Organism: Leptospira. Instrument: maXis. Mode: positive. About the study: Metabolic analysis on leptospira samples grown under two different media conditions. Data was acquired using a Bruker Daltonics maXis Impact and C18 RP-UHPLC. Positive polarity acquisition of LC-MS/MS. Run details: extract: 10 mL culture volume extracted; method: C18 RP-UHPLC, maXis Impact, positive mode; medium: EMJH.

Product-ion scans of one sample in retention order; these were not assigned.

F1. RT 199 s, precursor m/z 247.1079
# m/z	norm. int.
98.9767	108
100.9936	294
104.0333	105
110.9786	101
113.0387	328
117.0424	188
119.0039	433
124.9933	86
125.0391	163
126.0470	624
131.0405	135
135.0533	156
137.0157	299
139.0555	380
143.0048	130
144.0474	103
145.0210	624
147.0532	135
148.0610	127
152.0641	85
153.0533	158
161.0175	90
163.0323	999
166.0614	141
168.0595	91
181.0428	638
181.0666	216
189.0485	322
190.0719	192
203.0807	238
207.0590	999
212.0873	128
225.0744	172
225.0938	347
233.0762	218
247.1086	125

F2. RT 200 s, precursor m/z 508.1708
# m/z	norm. int.
192.0128	58
204.0130	130
205.0204	162
222.0245	515
223.0285	88
248.0399	459
249.0471	198
272.0417	84
292.0670	189
293.0734	52
316.0675	67
317.0735	52
332.0629	93
333.0707	97
347.0878	141
350.0750	92
360.0947	272
376.0895	140
377.0981	486
378.1001	103
390.1046	58
391.1132	51
403.1157	64
418.1218	74
420.1172	999
421.1227	370
422.1231	61
435.1408	306
436.1433	89
463.1541	83
464.1494	54
465.1524	909
466.1562	218
478.1597	51
506.1771	68
508.1717	893

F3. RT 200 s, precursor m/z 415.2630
# m/z	norm. int.
87.0456	42
89.0617	999
90.0645	50
107.0725	34
131.0740	23
133.0892	888
134.0925	70
177.1168	231
178.1212	23
184.0775	28
216.1285	26

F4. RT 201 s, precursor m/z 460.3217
# m/z	norm. int.
84.0822	69
86.0987	55
87.0454	93
89.0613	479
110.0731	88
120.0826	46
129.1058	73
133.0889	999
134.0927	95
136.0797	105
147.0422	66
148.0400	65
161.0486	133
175.0618	62
175.1016	72
177.1167	398
182.0648	50
183.0653	100
193.0698	146
195.0641	113
221.1437	104
227.1122	112
235.0948	175
236.0984	100
251.0484	52
267.1154	52
293.0658	55
327.2088	64
337.1013	71
371.2359	65
381.1271	55
383.1254	48
415.2610	478
416.2662	90
439.2206	114
460.3239	332

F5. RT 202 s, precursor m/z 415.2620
# m/z	norm. int.
87.0457	48
89.0614	999
90.0654	50
107.0722	22
133.0889	694
134.0925	49
177.1161	164
184.0777	21
202.1114	46

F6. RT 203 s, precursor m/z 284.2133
# m/z	norm. int.
73.0662	308
87.0475	24
89.0614	999
90.0659	35
107.0721	43
117.0935	966
118.0964	49
133.0887	333
134.0933	22
177.1194	62
208.8877	24
223.1619	29
249.0468	22
267.1877	71

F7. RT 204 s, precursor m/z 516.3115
# m/z	norm. int.
69.0348	43
83.0507	71
87.0457	206
89.0616	624
95.0516	41
99.0461	461
107.0725	58
111.0466	346
113.0622	73
117.0572	51
125.0624	153
129.0575	252
131.0729	96
133.0889	999
134.0924	76
137.0629	105
143.0735	76
145.0897	67
155.0741	731
156.0777	76
173.0850	213
175.1006	74
177.1165	380
199.1013	148
217.1123	320
221.1437	64
243.1285	103
261.1395	562
262.1424	80
287.1559	78
305.1668	198
411.2318	47
455.2575	59
499.2849	620
500.2888	155
516.3113	72

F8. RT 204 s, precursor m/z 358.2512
# m/z	norm. int.
59.0504	26
87.0469	24
89.0615	672
90.0652	24
103.0775	999
104.0807	46
133.0891	631
134.0927	31
147.1053	347
177.1165	182
297.1973	25
341.2244	116

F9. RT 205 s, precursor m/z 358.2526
# m/z	norm. int.
59.0511	37
89.0619	628
90.0652	25
103.0780	999
104.0817	41
133.0894	495
134.0931	24
147.1056	266
177.1169	150
297.1985	23
341.2250	80

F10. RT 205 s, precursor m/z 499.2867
# m/z	norm. int.
69.0352	80
83.0511	137
87.0461	458
89.0618	855
90.0653	46
95.0516	49
99.0464	508
100.0499	35
107.0729	46
111.0468	503
112.0505	41
113.0625	58
125.0630	289
129.0579	195
131.0737	138
133.0895	999
134.0929	87
137.0632	132
151.1008	118
155.0746	674
156.0783	72
173.0857	160
175.1015	145
177.1170	240
195.1280	99
199.1024	110
217.1129	51
219.1287	33
239.1550	48
243.1295	104
261.1402	116
287.1562	119
305.1675	118
331.1832	39
455.2603	39
499.2865	153

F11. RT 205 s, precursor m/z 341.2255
# m/z	norm. int.
59.0518	101
87.0453	388
89.0620	803
103.0771	999
104.0810	62
107.0723	43
129.1034	45
133.0889	489
147.1072	105
177.1145	62
202.1108	45

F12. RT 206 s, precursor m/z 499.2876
# m/z	norm. int.
69.0356	109
83.0516	164
87.0464	559
89.0620	999
90.0655	46
95.0512	47
99.0468	494
107.0733	35
111.0470	516
112.0508	45
113.0627	60
125.0633	281
129.0585	179
131.0740	141
133.0898	919
134.0935	75
137.0638	125
151.1013	112
155.0749	563
156.0784	61
173.0863	150
175.1017	138
177.1173	194
195.1286	115
199.1023	91
217.1135	45
239.1556	47
243.1301	94
249.1250	136
261.1411	69
287.1572	104
305.1687	71
331.1845	41
455.2606	41
497.2486	113
499.2875	128

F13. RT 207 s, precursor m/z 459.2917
# m/z	norm. int.
87.0462	56
89.0621	951
90.0652	52
107.0726	20
131.0739	31
133.0897	999
134.0932	82
177.1174	280
178.1208	35
221.1445	22

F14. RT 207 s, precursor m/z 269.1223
# m/z	norm. int.
69.0361	130
100.9936	280
113.0390	138
117.0426	99
119.0042	273
122.0465	109
126.0471	607
131.0393	130
135.0512	186
137.0159	240
138.0479	197
139.0564	731
144.0486	200
145.0209	414
147.0540	221
148.0605	256
152.0653	133
153.0540	121
155.0268	95
160.0619	119
161.0174	147
161.0694	200
163.0325	999
166.0609	206
181.0443	520
181.0701	89
189.0494	285
190.0745	101
203.0817	247
207.0598	898
212.0869	171
225.0936	559
233.0773	318
247.1076	474
251.0866	553
269.1249	367

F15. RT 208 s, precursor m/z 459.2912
# m/z	norm. int.
87.0463	64
89.0618	999
90.0655	53
107.0723	26
131.0742	31
133.0896	966
134.0931	83
177.1172	269
178.1200	20
221.1456	20

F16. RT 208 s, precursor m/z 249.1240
# m/z	norm. int.
100.9937	237
104.0341	43
113.0395	69
117.0411	40
119.0045	275
126.0472	158
135.0545	38
137.0160	138
139.0554	378
143.0067	38
145.0214	420
148.0615	184
152.0649	60
160.0621	51
161.0170	42
161.0693	602
163.0322	891
164.0370	31
174.0784	101
179.0290	36
181.0435	585
183.0833	426
187.0315	30
189.0491	387
196.0910	45
203.9440	40
205.0451	58
205.0971	326
207.0601	999
208.0632	48
225.0708	274
227.1113	398
231.0608	39
233.0749	522
234.0843	34
249.1236	370

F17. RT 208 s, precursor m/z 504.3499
# m/z	norm. int.
84.0462	42
84.0814	45
86.0988	65
87.0463	61
89.0618	452
110.0691	39
116.0727	155
120.0835	136
129.1044	175
133.0892	999
134.0931	71
147.0429	43
177.1173	562
178.1188	59
182.0644	42
193.0681	61
195.0656	47
221.1420	61
239.1533	50
240.1416	107
257.1122	92
258.1100	60
263.1479	70
264.1532	52
283.1806	45
304.1798	64
369.1940	45
387.2130	159
388.2179	80
415.2570	71
420.1231	47
459.2916	457
460.2967	92
465.1563	46
483.2505	65
504.3518	296

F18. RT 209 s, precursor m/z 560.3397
# m/z	norm. int.
83.0513	63
87.0461	163
89.0617	545
99.0463	368
111.0467	312
113.0623	68
117.0573	62
125.0629	103
129.0579	238
131.0738	87
133.0894	999
134.0927	79
137.0631	79
143.0743	96
145.0897	49
155.0746	698
156.0778	65
173.0855	246
175.1008	70
177.1169	428
178.1209	46
199.1016	134
217.1130	466
218.1167	53
221.1445	97
243.1290	103
261.1401	550
262.1441	88
287.1566	79
305.1675	174
331.1827	48
349.1946	55
499.2864	47
543.3137	612
544.3170	177
560.3405	196

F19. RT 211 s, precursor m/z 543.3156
# m/z	norm. int.
69.0355	56
83.0514	94
87.0464	342
89.0622	766
90.0658	42
95.0516	38
99.0468	359
107.0733	35
111.0471	372
112.0505	30
113.0628	49
125.0635	225
129.0585	150
131.0743	120
133.0899	999
134.0935	82
137.0638	116
151.1013	87
155.0751	589
156.0784	57
173.0864	150
175.1020	106
177.1177	252
178.1209	29
195.1288	86
199.1027	103
217.1140	47
239.1562	59
243.1302	96
261.1413	100
287.1577	99
305.1685	109
331.1855	52
349.1951	37
499.2880	33
543.3156	127

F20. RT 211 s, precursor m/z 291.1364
# m/z	norm. int.
100.9938	105
113.0388	85
117.0423	75
119.0048	150
125.0397	57
126.0473	346
135.0529	104
137.0173	71
138.0483	88
139.0558	735
145.0215	279
147.0543	113
148.0618	281
152.0652	169
153.0551	75
160.0618	169
161.0705	668
163.0332	529
166.0625	210
174.0776	102
181.0438	329
183.0831	57
188.0765	96
189.0504	292
203.0827	129
207.0602	732
216.0876	64
225.0950	317
233.0768	368
238.1040	143
247.1092	434
251.0874	482
252.0899	64
269.1231	767
277.1031	327
291.1369	999

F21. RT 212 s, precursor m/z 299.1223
# m/z	norm. int.
83.0517	113
111.0459	115
116.9672	218
132.9616	173
134.9774	267
147.0417	231
158.9800	112
160.9929	216
162.9947	167
167.0411	136
174.0025	127
176.9899	222
177.9995	121
179.0054	861
181.0056	213
192.0132	227
193.0212	197
196.0087	122
203.0062	164
204.0148	184
205.0214	999
206.0250	110
207.0226	281
209.0192	106
219.0371	269
222.0257	588
223.0310	224
231.0375	103
248.0417	374
249.0489	969
250.0528	109
251.0497	198
263.0667	241
275.0664	113
292.0692	149
293.0764	457

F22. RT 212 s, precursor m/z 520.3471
# m/z	norm. int.
87.0466	49
89.0623	637
90.0658	34
131.0743	38
133.0902	999
134.0937	80
175.1021	33
177.1179	390
178.1215	40
221.1455	72
265.1737	31
459.2929	25
503.3210	185
504.3246	47
520.3475	24

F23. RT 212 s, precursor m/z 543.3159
# m/z	norm. int.
69.0353	55
83.0517	97
87.0465	404
89.0623	806
90.0657	39
95.0521	39
99.0468	350
107.0735	42
111.0474	382
113.0626	48
125.0636	207
129.0585	147
131.0744	132
133.0901	999
134.0937	83
137.0641	101
151.1016	87
155.0755	539
156.0786	56
173.0867	155
175.1021	123
177.1182	255
195.1291	99
199.1031	108
217.1142	49
239.1569	66
243.1308	78
261.1421	62
271.1391	399
287.1580	102
291.1374	35
305.1688	73
331.1857	54
349.1960	37
541.2773	171
543.3155	122

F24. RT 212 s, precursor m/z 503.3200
# m/z	norm. int.
87.0463	67
89.0623	866
90.0659	46
131.0746	35
133.0901	999
134.0935	81
175.1026	32
177.1179	288
178.1215	31
221.1454	32
503.3208	21

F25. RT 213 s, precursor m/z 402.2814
# m/z	norm. int.
59.0512	25
87.0472	41
89.0621	605
90.0660	35
103.0786	999
104.0817	65
133.0901	694
134.0941	37
147.1062	345
177.1184	162
221.1463	26
385.2541	81

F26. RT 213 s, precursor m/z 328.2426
# m/z	norm. int.
73.0675	244
89.0622	767
90.0657	34
107.0733	46
117.0945	999
123.1189	44
133.0901	401
134.0850	44
139.0368	44
145.0538	48
147.0431	52
148.0406	44
161.1216	97
177.1173	68
178.1206	34
193.0183	44
202.1153	60
204.0145	34
205.0237	44
206.0242	38
216.1284	57
222.0251	61
248.0433	43
279.1255	34
311.2116	47

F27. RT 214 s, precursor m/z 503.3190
# m/z	norm. int.
87.0462	77
89.0619	942
90.0653	55
107.0729	24
131.0744	35
133.0897	999
134.0930	82
175.1018	25
177.1175	287
178.1206	30
221.1453	33

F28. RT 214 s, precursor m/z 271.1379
# m/z	norm. int.
100.9934	145
119.0047	200
126.0480	104
135.0523	49
137.0165	116
139.0569	290
143.0052	51
145.0217	326
148.0611	114
152.0655	38
160.0624	64
161.0181	37
161.0702	569
163.0325	883
174.0783	211
179.0281	54
181.0432	532
183.0833	289
189.0493	400
193.0714	41
196.0915	140
205.0433	51
205.0967	233
207.0597	999
208.0645	70
211.0549	35
218.1052	75
225.0700	233
227.1095	303
233.0766	703
234.0772	45
249.1249	484
251.0872	979
252.0921	71
259.0929	54
271.1378	775

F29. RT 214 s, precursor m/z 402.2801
# m/z	norm. int.
84.0831	49
87.0448	123
89.0622	678
90.0652	65
95.0499	59
103.0779	999
104.0808	47
111.0465	90
129.1066	44
131.0740	48
133.0892	704
137.0635	66
143.1232	66
147.0408	60
147.1065	309
155.0751	75
177.1181	223
195.1314	45
202.1178	46
240.0451	61
249.0424	64
292.0709	47
385.2579	94

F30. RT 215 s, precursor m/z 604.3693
# m/z	norm. int.
83.0514	42
87.0463	188
89.0621	552
99.0467	248
111.0471	248
113.0628	38
125.0633	136
129.0583	125
131.0741	106
133.0898	999
134.0934	75
137.0637	76
151.1011	64
155.0750	494
156.0784	49
173.0861	121
175.1016	89
177.1175	357
195.1288	47
199.1027	128
217.1136	86
221.1449	65
239.1561	38
243.1300	95
261.1410	249
262.1444	37
287.1574	92
305.1684	225
306.1718	40
313.1503	55
331.1849	43
349.1956	71
543.3149	47
587.3428	539
588.3459	171
604.3694	141

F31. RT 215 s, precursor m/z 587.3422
# m/z	norm. int.
69.0356	34
83.0514	54
87.0464	239
89.0621	607
90.0653	33
95.0517	34
99.0468	290
107.0733	36
111.0471	290
113.0628	43
125.0633	175
129.0584	139
131.0741	112
133.0898	999
134.0933	81
137.0639	94
151.1011	72
155.0750	533
156.0784	51
173.0863	142
175.1018	96
177.1177	324
178.1211	30
195.1288	64
199.1026	118
217.1137	63
221.1453	44
239.1559	54
243.1301	91
261.1413	144
287.1575	103
305.1683	140
313.1505	50
331.1843	47
349.1952	48
587.3427	139

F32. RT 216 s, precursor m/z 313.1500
# m/z	norm. int.
69.0356	50
100.9940	45
119.0056	53
126.0479	91
139.0559	240
145.0213	151
147.0539	51
148.0609	120
152.0643	86
160.0624	159
161.0697	538
163.0328	286
166.0617	86
174.0788	81
181.0430	202
181.0683	37
182.0763	36
183.0830	192
188.0754	54
189.0488	160
203.0816	50
204.0896	45
207.0603	448
216.0903	46
225.0713	102
225.0933	90
233.0774	268
238.1032	63
247.1083	81
251.0873	366
252.0904	40
260.1166	70
269.1234	203
277.1042	232
291.1365	506
313.1504	999

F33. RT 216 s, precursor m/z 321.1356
# m/z	norm. int.
111.0469	136
116.9660	104
134.9767	135
138.0374	134
146.0352	117
147.0419	285
160.9934	193
162.9948	144
174.0030	169
176.9887	141
177.9992	131
179.0047	683
181.0061	186
192.0137	279
193.0211	170
196.0082	110
203.0054	100
204.0146	189
205.0219	893
207.0226	301
209.0185	117
219.0368	268
222.0251	550
223.0312	212
231.0386	105
233.0519	113
248.0426	477
249.0487	999
250.0530	115
251.0497	214
263.0648	284
275.0656	147
292.0696	195
293.0764	632
294.0793	110
295.0765	122

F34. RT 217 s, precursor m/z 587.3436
# m/z	norm. int.
69.0354	45
83.0515	66
87.0465	281
89.0623	676
90.0658	34
95.0519	33
99.0470	272
107.0736	28
111.0474	283
113.0631	43
125.0637	164
129.0587	119
131.0742	114
133.0901	999
134.0937	78
137.0639	83
151.1014	60
155.0754	484
156.0790	47
173.0866	146
175.1022	90
177.1180	284
178.1215	30
195.1291	79
199.1031	101
217.1141	45
221.1457	32
239.1565	59
243.1306	79
261.1418	68
283.1838	29
287.1582	97
305.1689	77
331.1856	56
349.1966	41
587.3431	123

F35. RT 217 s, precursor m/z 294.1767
# m/z	norm. int.
69.0358	285
70.0394	65
73.0305	135
78.0409	146
81.0342	87
83.0515	509
85.0315	95
87.0469	820
89.0623	710
95.0534	82
99.0470	999
100.0529	116
109.0672	65
111.0469	675
113.0632	93
122.0697	224
125.0628	113
129.0591	235
133.0891	261
137.0658	90
155.0753	348
161.0707	187
163.0338	182
174.0772	101
181.0434	115
183.0853	100
189.0493	195
196.0923	69
199.1030	70
205.0973	117
207.0615	281
233.0762	227
249.1241	91
251.0875	459
271.1379	197
277.1052	233

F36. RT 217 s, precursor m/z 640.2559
# m/z	norm. int.
222.0253	105
248.0418	179
249.0484	64
263.0656	35
292.0693	135
293.0762	48
336.0974	109
337.1017	52
376.0926	70
380.1244	37
404.1236	45
420.1201	84
421.1257	82
462.1537	36
464.1475	373
465.1518	138
479.1706	59
492.1791	42
508.1740	87
509.1813	285
510.1847	75
535.1978	61
550.2060	57
551.2037	41
552.2018	703
553.2054	255
554.2087	56
567.2233	55
595.2383	50
596.2313	41
597.2371	654
598.2402	209
599.2424	44
610.2475	40
638.2606	85
640.2560	999

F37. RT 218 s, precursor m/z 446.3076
# m/z	norm. int.
59.0515	33
87.0454	38
89.0622	699
90.0663	27
103.0780	999
104.0812	73
117.0940	28
133.0895	880
134.0935	66
147.1058	472
148.1093	34
175.1012	25
177.1172	335
178.1199	26
191.1343	42
221.1454	65
248.0437	26
385.2584	24
429.2829	142
430.2856	49
446.3069	26

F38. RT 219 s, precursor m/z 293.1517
# m/z	norm. int.
89.0620	37
100.9945	70
119.0051	65
126.0489	43
137.0160	42
139.0561	124
145.0217	180
148.0617	84
160.0630	25
161.0703	361
163.0330	403
164.0353	27
174.0780	146
181.0433	263
183.0834	165
189.0492	260
196.0918	148
205.0468	23
205.0966	175
207.0598	698
208.0626	51
218.1047	102
225.0711	115
227.1119	117
231.0613	29
233.0767	480
234.0792	38
240.1203	58
249.1246	193
251.0871	639
252.0902	59
259.0913	37
271.1387	419
277.1034	461
278.1065	43
293.1520	999

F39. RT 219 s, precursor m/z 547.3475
# m/z	norm. int.
87.0464	78
89.0621	870
90.0656	43
131.0742	42
133.0900	999
134.0934	79
175.1018	30
177.1178	290
178.1212	27
221.1453	37

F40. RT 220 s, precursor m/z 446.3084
# m/z	norm. int.
59.0522	27
87.0461	77
89.0620	733
90.0657	22
99.0451	28
103.0781	999
104.0820	59
107.0728	33
111.0490	41
117.0950	38
131.0725	38
133.0900	733
134.0933	55
147.1060	371
148.1072	22
175.1013	26
177.1185	284
178.1210	26
191.1319	28
201.1277	21
221.1446	41
249.0475	30
429.2833	85
430.2879	39
